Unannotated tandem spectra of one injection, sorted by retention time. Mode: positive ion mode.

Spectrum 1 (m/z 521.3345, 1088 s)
strong (>30%): 131.048
medium (5-30%): 103.053 132.053 165.122 205.083 485.322 486.295
weak (<5%): 83.084 125.109 153.104 218.168 249.150 356.297 503.341

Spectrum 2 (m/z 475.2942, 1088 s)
strong (>30%): 137.132 165.128
medium (5-30%): 81.067 95.082 107.080 109.102 147.124 166.133 183.139 275.163 439.285 457.302
weak (<5%): 138.131 153.116

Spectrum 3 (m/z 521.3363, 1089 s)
strong (>30%): 131.050
medium (5-30%): 132.053 205.085 263.240 355.280 485.328 486.336
weak (<5%): 103.053 109.101 149.056 165.127 221.190 411.297 519.212

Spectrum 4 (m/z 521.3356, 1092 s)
strong (>30%): 131.049
medium (5-30%): 103.053 132.054 149.059 205.087 485.325 486.330
weak (<5%): 81.069 137.134 165.127 355.283 411.290 412.282 412.336

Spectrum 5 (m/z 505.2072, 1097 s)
strong (>30%): 165.128 487.209
medium (5-30%): 93.069 95.083 107.085 109.111 137.131 147.113 163.113 166.129 219.028 323.109 341.102 459.236

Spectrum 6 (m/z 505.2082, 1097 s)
strong (>30%): 165.126
medium (5-30%): 81.071 93.070 107.081 147.115 166.128 241.164 297.081 323.086 324.112 341.130 487.203 487.293 488.219

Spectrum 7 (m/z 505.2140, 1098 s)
strong (>30%): 165.126
medium (5-30%): 107.082 147.118 166.129 269.092 297.073 323.087 324.091 341.116 349.056 459.210 487.215 488.216 505.216

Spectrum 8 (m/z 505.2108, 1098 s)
strong (>30%): 165.127 487.214
medium (5-30%): 81.069 105.069 137.133 147.114 166.129 297.075 323.089 324.113 459.212 459.290 488.219 503.197

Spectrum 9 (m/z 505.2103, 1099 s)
strong (>30%): 165.127 487.210
medium (5-30%): 107.087 147.117 166.129 269.081 297.079 323.087 459.219 460.250 488.209 503.212
weak (<5%): 349.059 489.223

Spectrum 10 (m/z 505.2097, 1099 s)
strong (>30%): 165.127 487.207
medium (5-30%): 107.089 147.115 166.127 219.022 297.079 323.092 341.098 459.221 477.217 488.211 503.207
weak (<5%): 324.090

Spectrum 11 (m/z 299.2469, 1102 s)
strong (>30%): 67.054 81.069 95.085 109.101 123.118
medium (5-30%): 68.057 69.072 79.054 83.087 97.103 119.085 121.102 133.108 253.263

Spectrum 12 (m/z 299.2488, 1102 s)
strong (>30%): 67.052 81.069 83.084 95.084 109.101
medium (5-30%): 69.070 71.084 79.054 96.088 97.100 109.069 123.117 133.104 147.115

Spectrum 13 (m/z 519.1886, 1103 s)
strong (>30%): 165.127 311.053 501.196
medium (5-30%): 137.104 137.130 184.072 271.065 283.057 355.085 473.188 483.197 491.213 492.206 502.198

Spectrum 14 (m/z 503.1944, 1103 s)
strong (>30%): 165.127 487.210 503.201
medium (5-30%): 107.084 147.118 267.071 269.079 295.054 297.072 323.091 339.094 459.219 475.207 485.199

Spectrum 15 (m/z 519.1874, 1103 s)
strong (>30%): 165.126 271.055 311.055 337.069 355.086 491.199 501.193 502.194
medium (5-30%): 109.102 147.112 312.050 381.059 473.182 492.212

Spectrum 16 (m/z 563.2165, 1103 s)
strong (>30%): 165.128
medium (5-30%): 107.085 119.085 147.116 166.128 167.133 249.151 257.071 267.063 295.061 297.068 327.085 355.074 365.161

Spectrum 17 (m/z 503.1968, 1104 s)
strong (>30%): 165.128
medium (5-30%): 147.119 166.132 221.143 269.082 295.058 323.088 339.082 341.109 457.199 475.208 485.196 486.193 487.220

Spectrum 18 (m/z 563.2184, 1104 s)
strong (>30%): 165.127
medium (5-30%): 147.118 163.107 166.130 207.028 231.137 295.063 327.091 383.151 401.185 457.231 458.201 485.202 521.213

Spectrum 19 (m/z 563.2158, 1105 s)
strong (>30%): 165.129
medium (5-30%): 105.070 107.085 147.114 166.128 249.151 267.067 295.058 315.072 355.086 383.145 521.219 545.217
weak (<5%): 485.190

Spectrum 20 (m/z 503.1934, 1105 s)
strong (>30%): 165.127 487.206
medium (5-30%): 105.069 137.130 147.116 166.131 255.066 295.065 339.085 457.194 459.210 475.209 485.199 486.191

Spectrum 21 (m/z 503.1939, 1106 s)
strong (>30%): 165.126
medium (5-30%): 107.084 147.118 166.130 255.086 295.061 321.074 323.093 339.085 457.193 459.222 475.229 485.195 487.197

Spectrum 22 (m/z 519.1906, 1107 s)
strong (>30%): 165.126 271.056 311.063 355.078 501.195
medium (5-30%): 209.156 283.061 312.054 337.072 356.078 473.199 491.228 502.199 502.269

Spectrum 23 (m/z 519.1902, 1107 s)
strong (>30%): 165.128 271.062 283.063 311.056 355.086 473.200 491.203 501.189 502.194
medium (5-30%): 147.114 311.120 312.049 337.082 356.080

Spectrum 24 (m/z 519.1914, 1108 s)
strong (>30%): 165.128 271.059 311.052 355.082 473.205 491.198 501.196
medium (5-30%): 166.129 209.151 271.099 283.053 337.076 492.203 502.189

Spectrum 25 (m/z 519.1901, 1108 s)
strong (>30%): 165.127 311.052 355.079 491.194 501.184
medium (5-30%): 137.133 166.130 271.067 283.058 337.066 381.064 473.191 492.213 502.188

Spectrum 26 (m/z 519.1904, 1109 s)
strong (>30%): 165.126 271.063 311.055 355.083 491.206 491.267 501.188 502.185
medium (5-30%): 166.129 209.147 283.062 312.055 356.078 473.187

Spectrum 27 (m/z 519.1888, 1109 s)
strong (>30%): 165.128 311.053 355.081 491.200 501.191 502.200
medium (5-30%): 147.115 209.155 271.062 283.059 337.071 473.203 491.267 492.224

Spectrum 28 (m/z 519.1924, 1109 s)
strong (>30%): 519.198
medium (5-30%): 165.129 271.061 283.060 311.053 312.053 337.072 355.080 473.194 491.206 501.190 502.198
weak (<5%): 147.117 209.152

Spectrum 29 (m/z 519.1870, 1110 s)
strong (>30%): 147.114 165.127 271.058 311.052 355.079 473.194 491.212 501.191 502.205
medium (5-30%): 283.061 312.059 337.068 356.090 492.205

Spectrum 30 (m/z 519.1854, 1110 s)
strong (>30%): 165.127 311.057 355.081 473.186 491.203 501.189 502.202
medium (5-30%): 107.085 166.131 209.148 271.060 283.055 337.065 492.204

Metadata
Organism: Eremophila alternifolia
Instrument: micrOTOF-Q II
Study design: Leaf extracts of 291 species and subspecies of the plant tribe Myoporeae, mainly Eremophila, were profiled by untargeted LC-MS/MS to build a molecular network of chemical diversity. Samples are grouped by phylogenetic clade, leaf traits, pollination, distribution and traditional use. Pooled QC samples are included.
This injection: material: leaf extract; setting: eremean; phylogenetic clade: ag
Study: Plant tribe Myoporeae: 291 species and subspecies
Keywords: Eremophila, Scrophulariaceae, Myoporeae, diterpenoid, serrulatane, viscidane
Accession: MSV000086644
